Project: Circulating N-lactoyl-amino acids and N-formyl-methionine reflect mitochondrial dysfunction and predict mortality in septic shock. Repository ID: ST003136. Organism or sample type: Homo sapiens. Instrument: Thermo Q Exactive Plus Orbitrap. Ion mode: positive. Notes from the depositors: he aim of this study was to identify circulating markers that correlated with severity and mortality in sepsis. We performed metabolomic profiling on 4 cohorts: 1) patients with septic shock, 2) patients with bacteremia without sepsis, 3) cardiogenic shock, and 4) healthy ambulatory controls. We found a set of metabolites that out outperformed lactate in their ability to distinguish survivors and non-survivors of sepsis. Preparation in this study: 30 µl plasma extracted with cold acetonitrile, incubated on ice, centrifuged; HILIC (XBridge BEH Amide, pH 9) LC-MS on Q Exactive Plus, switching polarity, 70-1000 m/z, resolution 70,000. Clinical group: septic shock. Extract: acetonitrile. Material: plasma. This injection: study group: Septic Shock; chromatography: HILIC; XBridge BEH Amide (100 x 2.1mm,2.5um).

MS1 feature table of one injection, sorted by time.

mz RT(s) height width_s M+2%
346.064 233 6.7e5 6 -
80.948 233 6.1e5 16 -
298.114 233 5.3e5 7 -
530.104 233 4.9e5 6 -
225.061 233 4.3e5 5 -
326.160 233 3.8e5 6 -
166.072 233 3.4e5 10 -
300.057 233 3.4e5 5 -
337.142 233 2.9e5 11 -
347.089 233 2.8e5 6 -
291.122 233 2.6e5 6 -
271.075 233 2.3e5 5 -
376.043 233 2.2e5 5 -
367.186 233 2.0e5 6 -
96.922 233 1.7e5 13 -
269.088 233 1.7e5 7 -
220.119 233 1.7e5 10 -
422.192 233 1.4e5 5 -
328.121 233 1.0e5 6 -
142.061 233 9.5e4 10 -
723.435 233 9.0e4 17 -
555.233 233 7.7e4 5 -
188.092 233 6.9e4 17 -
708.759 233 6.9e4 11 -
679.409 233 6.8e4 13 -
206.117 233 6.7e4 6 -
196.865 233 6.7e4 10 -
198.862 233 6.4e4 11 -
138.906 233 6.1e4 10 -
694.084 233 5.8e4 11 -
122.081 234 1.2e6 12 -
422.108 234 1.1e6 6 -
400.115 234 7.4e5 6 29
416.110 234 7.4e5 7 28
229.050 234 4.6e5 6 -
134.060 234 4.2e5 7 -
173.128 234 3.8e5 7 -
405.081 234 3.3e5 6 -
82.945 234 2.3e5 16 -
430.316 234 2.3e5 6 -
245.096 234 1.7e5 5 -
128.933 234 1.5e5 17 -
89.035 234 9.5e4 16 -
154.050 234 9.0e4 7 -
544.311 234 8.9e4 5 -
170.081 234 8.4e4 17 -
288.119 234 7.8e4 6 -
292.970 234 7.5e4 5 -
207.076 235 4.4e5 6 -
325.151 235 4.2e5 6 -
186.112 235 3.3e5 6 -
427.063 235 3.1e5 5 -
162.076 235 2.7e5 6 -
171.063 235 1.9e5 6 -
189.087 235 1.8e5 6 -
172.072 235 1.8e5 10 -
155.045 235 1.7e5 7 -
106.065 235 1.4e5 6 -
132.044 235 1.1e5 6 -
242.058 235 1.1e5 6 -
85.040 235 8.6e4 53 -
245.113 235 7.2e4 15 -
263.103 237 9.7e5 6 -
224.128 237 9.1e5 7 -
152.071 237 8.6e5 6 -
207.102 237 8.3e5 6 -
161.096 237 5.5e5 7 -
189.091 237 3.5e5 5 -
444.222 237 2.2e5 5 -
285.084 237 2.0e5 6 -
356.134 237 1.4e5 5 -
237.087 237 1.1e5 5 -
134.027 237 8.7e4 6 -
502.171 237 7.7e4 7 -
309.181 237 6.6e4 9 -
194.054 237 5.9e4 5 -
281.113 238 6.2e5 6 -
392.113 238 2.1e5 6 -
428.185 238 1.3e5 6 -
550.228 238 1.1e5 5 -
208.118 238 1.1e5 7 -
270.170 238 1.1e5 10 -
449.178 238 8.3e4 6 -
313.100 238 7.2e4 6 -
328.102 239 6.0e5 6 -
183.069 239 2.7e5 7 -
444.105 239 2.3e5 6 -
158.027 239 1.1e5 6 -
297.088 239 1.0e5 5 -
238.071 239 9.2e4 10 -
138.091 239 7.9e4 11 -
738.110 239 7.1e4 12 -
466.087 239 5.8e4 5 -
534.197 240 7.5e5 5 -
162.022 240 3.8e5 6 -
323.196 240 3.5e5 11 -
556.178 240 1.5e5 6 -
136.048 240 1.4e5 10 -
350.085 240 1.4e5 6 -
308.056 240 1.3e5 5 -
195.088 240 1.2e5 9 -
300.180 240 1.1e5 19 -
285.131 240 1.0e5 5 -
205.051 240 1.0e5 6 -
216.098 240 7.0e4 7 -
325.176 240 7.0e4 9 -
212.103 240 6.7e4 6 -
767.462 240 6.2e4 10 -
244.154 242 8.3e5 7 -
403.085 242 2.6e5 7 -
522.153 242 2.1e5 6 -
104.992 242 1.4e5 13 -
73.076 242 1.2e5 5 -
176.037 242 1.1e5 10 -
381.249 242 6.7e4 6 -
438.092 242 6.4e4 10 -
409.148 242 6.3e4 5 -
157.076 243 1.4e5 5 -
428.300 243 1.4e5 6 -
178.097 243 1.1e5 7 -
215.089 243 7.3e4 5 -
307.019 243 7.3e4 5 -
781.802 243 6.8e4 12 -
768.804 243 6.2e4 6 -
159.092 244 1.0e6 6 -
249.061 244 8.5e5 8 -
146.060 244 6.8e5 5 -
100.112 244 6.7e5 8 -
312.119 244 6.2e5 7 -
160.037 244 5.1e5 7 -
462.196 244 4.2e5 5 -
132.081 244 3.1e5 7 -
160.133 244 2.8e5 8 -
139.052 244 2.6e5 7 -
467.152 244 2.6e5 7 -
176.128 244 2.0e5 11 -
409.187 244 1.8e5 5 -
288.130 244 1.6e5 6 -
170.060 244 1.5e5 5 -
391.284 244 1.1e5 89 -
439.182 244 1.1e5 6 -
798.155 244 7.6e4 6 -
160.076 244 7.3e4 12 -
251.114 244 7.0e4 5 -
738.445 244 6.6e4 16 -
624.129 244 6.5e4 7 -
219.076 244 6.2e4 4 -
91.054 245 7.5e5 5 -
560.306 245 7.0e5 5 -
485.194 245 4.7e5 5 -
565.261 245 3.8e5 5 -
130.065 245 2.5e5 6 -
342.121 245 1.8e5 5 -
344.102 245 1.4e5 5 -
93.069 245 1.4e5 5 -
268.104 245 1.4e5 7 -
206.095 245 1.3e5 7 -
222.079 245 1.3e5 5 -
117.057 245 1.1e5 8 -
427.159 245 1.0e5 7 -
97.028 245 9.8e4 8 -
380.255 245 9.6e4 11 -
116.047 245 9.2e4 5 -
229.118 245 9.0e4 7 -
291.047 245 8.9e4 7 -
782.470 245 8.8e4 7 -
93.057 245 7.8e4 8 -
811.486 245 7.6e4 8 -
143.073 245 7.4e4 5 -
77.038 245 7.2e4 7 -
739.453 245 7.1e4 8 -
119.060 245 7.0e4 7 -
472.101 246 1.1e6 6 -
296.070 246 9.5e5 6 -
144.081 246 6.6e5 8 -
386.238 246 5.8e5 6 -
611.343 246 5.2e5 7 -
297.005 246 5.0e5 5 -
180.102 246 4.9e5 24 -
317.102 246 4.4e5 6 -
494.083 246 4.1e5 6 -
408.251 246 3.2e5 6 -
318.052 246 3.0e5 6 -
125.004 246 2.7e5 6 -
275.074 246 2.3e5 7 -
74.024 246 2.2e5 7 -
325.162 246 2.1e5 6 -
546.196 246 1.9e5 7 -
319.981 246 1.8e5 5 -
516.065 246 1.7e5 6 -
708.358 246 1.7e5 5 -
430.265 246 1.5e5 6 -
115.039 246 1.3e5 8 -
211.119 246 1.2e5 5 -
303.013 246 1.2e5 7 -
436.120 246 1.2e5 5 -
307.115 246 1.1e5 7 -
609.327 246 1.0e5 8 -
806.568 246 9.2e4 19 -
87.055 246 8.6e4 58 -
